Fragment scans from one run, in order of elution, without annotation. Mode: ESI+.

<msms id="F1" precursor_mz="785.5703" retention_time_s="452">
<mzs>283.2612 284.2643 311.2908 177.1142 133.0856 777.9760 265.1612 784.0303 251.0364 327.2845 783.5099 783.5611 415.3377 648.3345 299.0716 199.1333 509.6084 782.5127 261.2113 647.3357 717.8685 769.1561 255.2307 266.1669 304.9694 233.0644 281.2495 311.2159</mzs>
<intensities>100 29 18 13 13 13 12 11 8 8 8 8 7 7 7 7 7 7 7 7 7 7 6 6 6 6 6 6</intensities>
</msms>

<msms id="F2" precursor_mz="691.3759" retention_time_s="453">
<mzs>691.3672 571.4179 572.4217 589.4252 311.2910 590.4292 239.0848 591.4331 283.1126 142.9359 611.4741 573.4166 612.4908 347.2522 265.1030 240.0887 592.4344 687.4702 527.3925 133.0849 391.2767 309.1269 435.2945 611.4152 587.4124 312.2940 195.0597 243.1220</mzs>
<intensities>100 17 7 3 2 2 2 2 2 2 2 2 1 1 1 1 1 1 1 1 1 1 1 1 1 1 1 1</intensities>
</msms>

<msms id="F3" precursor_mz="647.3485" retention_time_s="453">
<mzs>647.3397 567.4445 527.3902 133.0851 142.9365 568.4591 239.0859 528.3906 265.1006 645.4053 265.1660 177.1100 285.2768 347.2542 567.3909 151.0344 287.1422 329.3035 221.1380 199.0957 601.4395 241.0959 283.1171 371.2272 372.2281 543.3895 544.3856 303.2257</mzs>
<intensities>100 23 15 9 8 7 6 5 4 4 4 4 3 3 3 3 2 2 2 2 2 2 2 2 2 2 2 1</intensities>
</msms>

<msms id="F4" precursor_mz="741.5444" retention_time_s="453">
<mzs>283.2620 173.1518 115.1100 311.2958 269.7199 284.2630 738.3992 175.1310 233.1729 177.1093 231.1952 117.0895 261.2011 312.2963 731.4987 133.0848 308.2481 737.3869 327.7561 298.7380 174.1416 618.4648 540.4139 243.1810 299.2433 331.2468 407.2979 739.4863</mzs>
<intensities>100 50 29 26 24 20 19 17 17 16 14 12 12 11 11 10 9 9 9 8 8 8 8 8 8 8 8 8</intensities>
</msms>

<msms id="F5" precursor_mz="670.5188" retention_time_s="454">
<mzs>283.2619 670.5095 589.4274 653.4823 590.4315 284.2652 654.4855 591.4354 133.0855 285.2675 177.1113 655.4927</mzs>
<intensities>100 71 59 21 21 21 6 4 3 3 2 2</intensities>
</msms>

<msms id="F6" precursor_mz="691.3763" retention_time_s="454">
<mzs>691.3671 571.4156 572.4166 611.4706 590.4321 591.4339 239.0859 311.2953 391.2794 527.3920 589.4319 612.4742 611.4058 573.4158 309.1257 680.9793 415.2553 285.2760 587.4127 133.0858 193.0450 287.1509 177.1112 283.2592 347.2530 681.4745 195.0601 283.1081</mzs>
<intensities>100 31 8 7 4 4 3 3 3 3 3 3 3 3 3 2 2 2 2 2 2 2 2 2 2 2 2 2</intensities>
</msms>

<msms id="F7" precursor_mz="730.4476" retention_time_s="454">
<mzs>633.4547 634.4565 615.4435 635.4615 636.4679 649.4193</mzs>
<intensities>100 34 14 13 4 3</intensities>
</msms>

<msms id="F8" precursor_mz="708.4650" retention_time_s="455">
<mzs>628.4990 629.5023 611.4708 633.4531 283.2635 630.5047 133.0861 612.4755 705.5096 631.5140 702.9940 284.2665 265.1616 705.2922 365.1328</mzs>
<intensities>100 37 23 22 8 7 5 5 4 3 3 3 3 2 2</intensities>
</msms>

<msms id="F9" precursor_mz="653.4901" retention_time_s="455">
<mzs>283.2617 284.2654 311.2899 133.0882 415.3280 328.2945 177.1144 609.4655 199.1669 221.1358 521.4493 650.3581 209.0654 263.1689 285.2709 267.1801 287.1557 117.0916 334.0281 350.1962 465.3037 473.8166 577.9783 607.3702 650.6752 121.1010 155.1825 160.0899</mzs>
<intensities>100 23 18 8 7 6 6 5 5 4 4 4 4 4 4 3 3 3 3 3 3 3 3 3 3 3 3 3</intensities>
</msms>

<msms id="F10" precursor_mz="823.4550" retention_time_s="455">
<mzs>823.4465 703.4926 722.5108 704.4971 723.5112 721.5030 735.3948 705.5103 724.5187 311.2937 173.1529 743.5488 309.2795 615.4447 177.1187 736.3838 117.0873 239.0905 745.5674 820.3877 303.1047 221.0818 675.4060 213.0367 744.5505 265.1034 439.2650 691.3735</mzs>
<intensities>100 25 14 13 13 6 5 5 4 3 3 3 3 3 2 2 2 2 2 2 2 2 2 1 1 1 1 1</intensities>
</msms>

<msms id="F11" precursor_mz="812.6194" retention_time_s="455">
<mzs>716.5527 812.6104 717.5551 721.5087 795.5849 718.5588 133.0826 796.5824 89.0596 729.3851 207.0534 329.1876 796.4967 280.2707 797.6034 795.4362 503.3047 792.0530 716.4051 719.5768 803.4579 806.1088 277.8794 149.0987 259.0887 283.1772 324.6905 338.3113</mzs>
<intensities>100 60 40 26 13 7 5 5 4 4 4 4 4 3 3 3 3 3 3 3 3 3 3 3 3 3 3 3</intensities>
</msms>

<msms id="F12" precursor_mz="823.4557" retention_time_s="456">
<mzs>823.4462 703.4957 722.5062 723.5141 704.4985 721.5046 735.3947 743.5458 724.5120 705.5089 287.1497 227.2011 659.4702 331.1662 615.4476 736.3983 773.3959 142.9344 311.2933 820.5613 239.0844 725.5139 720.5470 820.4907 283.2625 705.4711 706.5055 283.1086</mzs>
<intensities>100 24 15 14 11 7 4 3 3 3 2 2 2 2 2 2 2 2 2 1 1 1 1 1 1 1 1 1</intensities>
</msms>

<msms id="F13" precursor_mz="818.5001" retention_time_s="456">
<mzs>721.5057 722.5109 723.5117 703.4973 717.5531 718.5557 735.3948 716.5468 251.0784 724.5203 704.4969 743.5499</mzs>
<intensities>100 47 12 11 7 4 3 3 3 2 2 2</intensities>
</msms>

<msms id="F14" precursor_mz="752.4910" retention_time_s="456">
<mzs>672.5240 173.1519 673.5276 233.1727 677.4822 231.1942 674.5323 289.2351 117.0894 269.7170 298.7385 743.0592 174.1571 743.5642 243.1748 301.2141 115.1114 655.5031 272.1980 214.1540 185.1332 175.1319 678.4785 356.7817 283.2582 357.2844 745.5365 118.0968</mzs>
<intensities>100 43 29 23 21 20 19 18 18 17 14 14 13 12 11 11 10 10 10 9 9 8 8 8 8 8 7 7</intensities>
</msms>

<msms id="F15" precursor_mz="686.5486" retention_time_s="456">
<mzs>686.5392 589.4246 590.4314 611.4626 669.5131 311.2921 571.4156 680.9703 681.4689 133.0857 650.4266 301.2245 605.4019 142.9962 397.2714 484.2686 591.4326 608.0758 278.2208 670.5208 683.4540 221.1338 312.2924 100.9921 93.0720 152.1389 171.1310 234.0741</mzs>
<intensities>100 36 20 17 14 12 12 11 10 9 8 8 8 7 7 7 6 6 6 6 6 6 6 6 5 5 5 5</intensities>
</msms>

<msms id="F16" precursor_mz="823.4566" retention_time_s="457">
<mzs>823.4473 703.4955 722.5112 704.5023 723.5179 743.5454 721.5049 744.5554 309.2776 724.5181 283.2645 615.4493 233.1735 173.1498 736.4016 735.3817 337.1059 706.5101 725.5232 821.4485 199.1645 287.1440 311.2938 659.4720 745.5618 705.5099 221.1373 283.1088</mzs>
<intensities>100 25 14 7 7 4 4 3 2 2 2 2 2 1 1 1 1 1 1 1 1 1 1 1 1 1 1 1</intensities>
</msms>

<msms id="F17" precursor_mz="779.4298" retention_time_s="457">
<mzs>779.4207 659.4711 678.4825 660.4744 679.4850 699.5239 677.4840 661.4851 680.4916 700.5378 243.1160 212.9818 283.1120 311.2943 239.0838 616.4548 287.1514 309.2748 283.2631 331.1712 463.2575 701.5190 133.0869 142.9393 412.3008 777.5093 675.4588 302.8419</mzs>
<intensities>100 29 12 10 8 6 6 4 4 3 2 2 2 2 2 2 2 2 1 1 1 1 1 1 1 1 1 1</intensities>
</msms>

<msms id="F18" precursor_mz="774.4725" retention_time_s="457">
<mzs>677.4817 678.4837 679.4865 659.4704 674.5320 680.4869 311.2937</mzs>
<intensities>100 42 9 5 3 3 3</intensities>
</msms>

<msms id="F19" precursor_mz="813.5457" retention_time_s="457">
<mzs>716.5528 721.5066 717.5563 718.5568 722.5094 309.2788 699.5257 133.0847 801.4684 719.5535 310.2730 311.2926 796.4839 225.1603 419.2458 783.8943 811.5659 199.1448 427.0179 129.0987 613.8950 810.1562</mzs>
<intensities>100 94 63 10 9 6 5 4 4 3 3 3 3 3 3 3 3 2 2 2 2 2</intensities>
</msms>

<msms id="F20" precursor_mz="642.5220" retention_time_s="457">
<mzs>642.5165 625.4858 636.9487 133.0853 637.4504 299.2936 227.2034 524.8318 626.4874 283.1719 221.1380 177.1111 407.8159 627.4882 371.2188 311.2900 239.1571 364.2192 551.4520 265.1647 286.1730 365.1456 155.0663 250.1682 305.1644 416.2649 139.1521 199.1604</mzs>
<intensities>100 59 35 26 21 15 14 14 13 13 12 10 10 10 8 7 7 6 6 6 6 6 6 6 6 6 6 6</intensities>
</msms>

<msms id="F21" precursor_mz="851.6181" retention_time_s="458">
<mzs>851.6078 847.6557 848.6562 849.6613 173.1533 231.1964 174.1562 760.5813 830.6245 831.6334 115.1109 441.2255 117.0869 232.1960 283.2590 233.1738 347.2834 849.5399</mzs>
<intensities>100 12 7 3 2 1 1 1 1 1 1 1 1 1 1 1 1 1</intensities>
</msms>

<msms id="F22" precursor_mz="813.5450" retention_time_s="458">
<mzs>716.5507 721.5088 717.5554 722.5075 718.5530 309.2761 133.0859 719.5552 811.5087 311.2901 277.0947 219.1303 796.5141 801.4713 614.0084 737.4965 811.5922 177.1124 693.4496 426.3568</mzs>
<intensities>100 68 33 12 8 5 4 3 3 3 3 3 2 2 2 2 2 2 2 2</intensities>
</msms>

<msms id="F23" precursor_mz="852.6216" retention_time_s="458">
<mzs>852.6105 848.6526 760.5757 849.6630 761.5729 850.6783 505.3297 231.1937 839.6198 173.1161 447.2961 173.1502 339.2849 831.6259</mzs>
<intensities>100 11 10 5 2 2 1 1 1 1 1 1 1 1</intensities>
</msms>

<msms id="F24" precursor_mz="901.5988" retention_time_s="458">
<mzs>804.6038 809.5605 805.6077 806.6141 810.5659 133.0841 807.6132 441.2239 898.0320 283.2638 899.5186 884.5722 227.2031 199.1704 384.3220 803.5488 765.5447 889.5197 440.3286 485.2482 559.2859 898.4861 171.1416 189.1343 736.2088 271.9986 379.3570 381.2723</mzs>
<intensities>100 72 36 13 11 8 6 6 6 5 5 5 4 3 3 3 3 3 3 3 3 3 3 3 3 2 2 2</intensities>
</msms>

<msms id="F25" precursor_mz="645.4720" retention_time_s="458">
<mzs>645.4682 642.5123 643.5206 133.0855 177.1093 310.1582 625.4245 311.2917 607.4197 377.2148 643.4369 637.1302 308.1656 337.9204 313.2212 625.9784 637.4547 171.1379 219.1303 643.9432 123.0892 365.1286 142.0067 178.1087 227.2055 263.0530 304.2136 428.3501</mzs>
<intensities>100 22 18 12 10 10 10 9 8 7 7 7 6 6 6 6 6 6 6 6 5 5 5 5 5 5 5 5</intensities>
</msms>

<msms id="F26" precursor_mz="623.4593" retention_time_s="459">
<mzs>623.4524 615.9432 614.9336 545.4021 615.4359 133.0852 620.7585 546.4025 311.2918 621.4229 283.2622 365.1434 617.4214 221.1370 295.6846 362.2146 621.9310 506.7272 540.4432 102.0639 610.0486 124.0815 245.1589 363.7866 232.1830 251.1722 402.1407 548.8962</mzs>
<intensities>100 12 10 9 9 5 5 4 4 4 3 3 3 3 3 3 3 2 2 2 2 2 2 2 2 2 2 2</intensities>
</msms>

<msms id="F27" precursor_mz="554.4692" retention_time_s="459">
<mzs>537.4341 327.2004 538.4416 299.2947 177.1117 221.1408 133.0843 265.1647 471.3791 255.2660 328.1994 331.2124 117.0916 141.1621 504.3178 300.2950 449.3755 493.1955 540.4468 283.1717 115.0525 167.0978 182.1189 416.1998 423.3445 159.1003 222.1483 227.1185</mzs>
<intensities>100 51 40 18 16 15 14 9 8 7 7 6 6 6 6 5 5 5 5 5 5 5 5 5 5 5 5 5</intensities>
</msms>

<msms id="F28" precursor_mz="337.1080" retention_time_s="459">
<mzs>337.1033 335.1818 195.1195 285.2386 319.2800 152.0973 335.2469 331.2235</mzs>
<intensities>100 8 7 7 7 6 5 4</intensities>
</msms>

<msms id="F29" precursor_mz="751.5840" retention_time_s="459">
<mzs>751.5740 115.1097 173.1528 233.1722 743.0565 117.0907 175.1311 231.1944 555.3039 311.2906 133.0861 176.1340 487.3289 291.2095 371.2351 743.5596 749.5059 429.2791 283.2584 748.5267 327.7561 174.1564 177.1119 750.0311 744.0652 441.2303 746.0473</mzs>
<intensities>100 10 9 9 7 6 5 4 4 4 4 4 3 3 3 3 3 3 3 3 3 2 2 2 2 2 2</intensities>
</msms>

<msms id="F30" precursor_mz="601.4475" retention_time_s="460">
<mzs>601.4403 592.9240 593.4263 598.4877 133.0838 599.4816 599.4432 177.1093 134.0862 599.7071 365.1269 333.1948 595.4085 221.1420 594.4252 599.0670 599.8976 311.2924 313.3068 598.4355 199.0954 146.0930 389.2328 573.8801 591.8823 123.1179 161.1281 362.0293</mzs>
<intensities>100 13 9 8 7 7 5 4 3 3 3 3 3 3 3 3 2 2 2 2 2 2 2 2 2 2 2 2</intensities>
</msms>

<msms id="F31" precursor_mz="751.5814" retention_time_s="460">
<mzs>751.5717 173.1532 115.1109 117.0896 743.0616 231.1929 743.5544 748.4832 311.2878 175.1306 233.1756 298.7386 159.1380 356.7827 157.1217 487.3276 283.2592 748.5338 749.4941 749.8654 235.1870 365.1335</mzs>
<intensities>100 16 10 7 6 5 4 4 3 3 3 3 2 2 2 2 2 2 2 2 2 2</intensities>
</msms>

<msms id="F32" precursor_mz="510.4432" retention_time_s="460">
<mzs>493.4093 283.1757 494.4136 133.0852 177.1099 299.2906 495.4127 255.2628 89.0765 449.3800 496.4077 221.1364 211.2431 239.1498 134.0905 206.8006 441.2271 500.8815 347.7192 450.7905 101.0602 172.0896 289.1572 309.1925 508.8330 90.0587 266.1479 343.3223</mzs>
<intensities>100 33 32 18 15 15 8 6 6 5 5 4 4 4 4 4 4 4 4 4 3 3 3 3 3 3 3 3</intensities>
</msms>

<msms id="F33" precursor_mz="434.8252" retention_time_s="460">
<mzs>283.2621 426.3061 173.1530 419.2433 339.2855 214.1510 243.1735 355.2599 284.2641 420.2496 115.1111 289.2417 426.8133 387.2662 423.8235 329.2332 205.0147 427.3098 285.2748 117.0916 347.2782 231.1931 229.0793 272.7018 427.8152 301.2110 289.1246 365.1303</mzs>
<intensities>100 95 40 38 33 30 23 23 20 20 20 19 19 19 18 17 16 16 14 14 14 13 12 12 12 12 11 11</intensities>
</msms>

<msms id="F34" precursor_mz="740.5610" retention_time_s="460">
<mzs>173.1516 309.2771 740.5505 269.7167 231.1966 115.1111 233.1723 174.1568 310.2822 175.1316 289.2385 117.0911 298.7398 723.5349 232.1921 283.2582 327.7647 291.2185 203.1585 405.3238 311.2881 356.7838 270.2191 365.2847 227.1994 406.3174 243.1750 250.1990</mzs>
<intensities>100 78 71 39 36 33 32 28 27 27 25 22 22 19 17 16 16 15 15 14 13 13 12 12 12 12 11 10</intensities>
</msms>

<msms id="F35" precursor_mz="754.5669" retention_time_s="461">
<mzs>752.0739 751.5720 752.5757 173.1526 117.0907 115.1093 743.0597 231.1931 283.2617 175.1311 743.5640 233.1730 327.7611 350.2634 411.3051 744.0641 313.1997 746.5460 118.0963 174.1534 289.2374 159.1380 247.1928</mzs>
<intensities>100 81 38 17 8 7 7 7 6 6 5 4 4 3 2 2 2 2 2 2 2 2 2</intensities>
</msms>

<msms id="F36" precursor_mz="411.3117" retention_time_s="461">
<mzs>411.3059 396.4208 317.3052 107.0710 233.1747 221.1833 175.1045 187.0263 174.1508 175.1282 273.0257 291.2163 379.3180 397.2696</mzs>
<intensities>100 15 14 9 9 6 5 5 4 4 4 4 4 4</intensities>
</msms>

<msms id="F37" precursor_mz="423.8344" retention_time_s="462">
<mzs>405.3556 173.1556 406.3600 214.1594 195.1211 289.2365 269.7243 387.2740 115.1130 117.0889 196.1244 422.3248 231.1938 233.1762 175.1315 270.2184 349.2557 243.1782 261.1988 142.9393 247.2084 409.3470 174.1535 232.1891 338.0883 137.1308 149.0988 292.2214</mzs>
<intensities>100 36 31 29 19 19 18 18 15 14 14 13 13 13 12 11 11 10 10 10 10 10 9 9 9 9 9 9</intensities>
</msms>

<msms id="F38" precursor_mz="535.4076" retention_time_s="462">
<mzs>527.3887 526.8840 529.3660 529.8635 527.8877 133.0879 530.3728 265.1599 284.2655 414.7575 533.8480 377.2142 177.1131 283.2603 533.3783 333.1920 415.2767 533.3289 486.3533 525.2819 318.2029 361.7377 131.0680 233.1230 295.6878 363.7805 375.2282 417.2324</mzs>
<intensities>100 97 49 44 22 21 20 16 16 15 14 13 13 11 11 11 10 10 9 9 9 9 8 8 8 8 8 8</intensities>
</msms>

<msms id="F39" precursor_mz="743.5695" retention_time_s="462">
<mzs>743.5604 173.1517 115.1113 231.1960 269.7165 117.0907 233.1738 327.7587 232.1980 298.7375 289.2365 741.4738 243.1735 357.2796 356.7805 272.1961 299.2423 347.2797 328.2596 175.1333 543.3837 115.0730 214.1524 359.2617 414.8243 270.2213 617.9781 291.2209</mzs>
<intensities>100 58 29 25 20 18 16 15 11 11 10 8 8 8 7 7 7 7 6 6 6 5 5 5 5 5 5 5</intensities>
</msms>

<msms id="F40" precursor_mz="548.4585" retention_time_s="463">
<mzs>531.4208 532.4270 133.0860 177.1085 265.1616 221.1359 283.1764 243.1539 131.0691 426.2271 537.8495 175.0969 173.1499 165.1553 183.0590 254.1394 337.3047 381.3378 405.2042 403.1977 425.2321 226.2652 265.1981 284.1827 301.2866 309.2018 355.1993 279.1932</mzs>
<intensities>100 41 40 32 17 16 15 14 14 13 13 13 12 11 10 10 10 9 9 9 9 8 8 8 8 8 8 8</intensities>
</msms>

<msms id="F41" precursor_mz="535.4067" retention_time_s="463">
<mzs>535.3990 526.8853 527.3873 529.3640 529.8632 527.8914 414.7595 133.0849 177.1104 415.2563 276.1537 528.3903 313.3021 232.1295 243.1456 415.7675 464.2533 406.2413 530.3637 419.2165 507.8642 518.3688 221.1325 300.2005 363.7927 417.2440 210.1093 525.2850</mzs>
<intensities>100 28 15 10 9 8 5 5 4 3 2 2 2 2 2 2 2 2 2 1 1 1 1 1 1 1 1 1</intensities>
</msms>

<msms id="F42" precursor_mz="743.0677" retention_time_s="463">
<mzs>743.0580 173.1526 231.1942 115.1110 298.7378 233.1722 356.7812 269.7169 327.7570 117.0883 174.1532 289.2365 283.2624 383.3074 291.2134 740.5517 347.2763 309.2227 232.1918 357.2808 159.1373 365.7835 328.2627 359.2593 330.2360 250.1943 309.2786 275.2209</mzs>
<intensities>100 41 37 16 15 14 14 13 10 10 8 8 7 7 7 6 6 6 5 5 5 5 5 5 4 4 4 4</intensities>
</msms>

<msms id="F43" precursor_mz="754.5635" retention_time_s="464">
<mzs>752.0734 751.5716 754.5528 752.5742 173.1524 117.0906 115.1112 175.1312 233.1732 753.0032 743.0574 231.1949 311.2916 269.7195 744.0605 227.1998 289.2316 743.5706 311.2187 429.2802 365.1310 745.5316 118.0944 174.1591</mzs>
<intensities>100 92 68 47 12 11 6 5 5 5 4 4 4 3 3 3 3 3 3 3 2 2 2 2</intensities>
</msms>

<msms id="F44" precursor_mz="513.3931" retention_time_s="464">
<mzs>504.8746 505.3733 507.3510 133.0852 505.8752 507.8531 510.4284 392.7465 124.0767 510.3867 276.1474 177.1103 393.2560 111.0718 502.8737 313.3124 357.3290 371.2463 395.2203 508.3434 366.2666 397.2712 496.8710 265.1607 506.3492 178.1164 333.1905 102.0656</mzs>
<intensities>100 62 32 26 23 17 11 10 8 8 7 7 6 6 6 6 6 6 6 6 6 6 6 5 5 5 5 4</intensities>
</msms>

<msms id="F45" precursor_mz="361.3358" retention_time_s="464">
<mzs>163.0738 151.0947 105.0319 164.0788 106.0364 127.1452 163.0997 99.0257 133.0859 209.1485 227.1751 155.1772 281.2632 341.3309 97.1022 343.2362 152.0970 359.2682</mzs>
<intensities>100 48 23 20 16 15 12 8 8 8 8 8 8 7 7 7 6 5</intensities>
</msms>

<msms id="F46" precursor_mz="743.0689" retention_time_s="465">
<mzs>173.1515 231.1948 269.7176 115.1105 327.7600 175.1303 233.1709 298.7388 117.0898 289.2384 328.2638 347.2783 356.7812 330.2384 385.8001 357.2812 309.2783 272.1933 741.5551 405.3143 734.5392 386.3136 232.1989 349.2596 159.1353 116.1132 301.2101 407.3047</mzs>
<intensities>100 67 37 37 35 32 30 27 24 24 22 21 18 18 18 18 15 15 15 14 13 11 10 10 10 10 10 10</intensities>
</msms>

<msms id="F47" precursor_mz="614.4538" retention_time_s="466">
<mzs>614.4458 606.4330 605.9351 133.0846 612.4675 146.0908 141.1123 221.1387 109.1017 606.9390 350.1809 611.5512 115.0758 608.4124 611.3793 102.0665 155.0957 612.2316 611.1404 327.2098 418.0060 595.2739 111.0765 321.2529 481.2671 611.0472 612.0301</mzs>
<intensities>100 9 8 7 6 3 2 2 2 2 2 2 2 2 2 2 2 2 2 2 2 2 1 1 1 1 1</intensities>
</msms>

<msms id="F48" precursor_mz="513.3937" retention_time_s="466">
<mzs>504.8729 505.3708 507.3466 505.8789 503.3717 507.8506 502.8760 392.7392 511.3839 133.0827 510.3780 496.3501 385.8115 473.3228 401.7455 177.0921 510.6680 463.2683 506.3734 221.1338 511.8934 243.1486 348.7636 415.1453 445.2936 141.1123 175.1306 262.7075</mzs>
<intensities>100 48 31 22 21 16 16 15 13 13 13 11 10 10 10 9 9 9 9 8 7 7 7 7 7 7 7 7</intensities>
</msms>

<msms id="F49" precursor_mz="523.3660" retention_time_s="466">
<mzs>309.2772 109.1034 521.3492 165.0913 310.2808 191.0197 521.2094 95.0870 126.0669 223.0764 227.2002 465.3203 199.2202 224.1139 226.2500 121.0593 192.1259 324.2889 418.2459 503.3914 520.3732 105.0662 211.0909 221.1415 315.2953 485.2355 493.3361 129.0533</mzs>
<intensities>100 27 23 21 21 20 18 17 17 17 17 17 16 16 16 16 16 16 16 16 16 15 15 15 15 15 15 14</intensities>
</msms>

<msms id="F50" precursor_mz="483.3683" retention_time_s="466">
<mzs>483.3668 481.3606 474.3431 370.7363 133.0870 362.2226 341.7704 177.1078 215.1203 480.3291 195.1220 465.3460 405.3200 421.3112 295.6841 433.3343 150.0371 474.8530 472.3181 110.0975 185.1522 199.1248 363.7898 375.3530 113.0586 137.1282 302.2327 339.2385</mzs>
<intensities>100 52 37 31 27 18 17 15 14 14 13 13 12 12 12 12 11 11 11 10 10 10 10 10 10 10 10 10</intensities>
</msms>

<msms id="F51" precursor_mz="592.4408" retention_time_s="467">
<mzs>592.4336 583.9205 584.4222 133.0845 584.9172 575.4470 177.1114 124.0771 586.3977 102.0671 586.8969 445.3193 311.2946 458.7804 383.3575 393.2139 590.8800 349.1927 585.9575 111.1159 117.0887 525.2790 437.2293 134.0879 428.7613 515.3919 327.2003 585.9227</mzs>
<intensities>100 24 14 12 6 4 3 3 3 3 3 3 2 2 2 2 2 2 2 2 2 2 2 2 2 2 2 2</intensities>
</msms>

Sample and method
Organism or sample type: Homo sapiens
Instrument: maXis
Preparation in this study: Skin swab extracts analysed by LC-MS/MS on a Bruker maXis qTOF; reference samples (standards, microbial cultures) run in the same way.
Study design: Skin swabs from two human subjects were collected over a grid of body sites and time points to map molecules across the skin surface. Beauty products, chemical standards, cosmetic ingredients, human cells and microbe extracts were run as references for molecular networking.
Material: skin swab
Project: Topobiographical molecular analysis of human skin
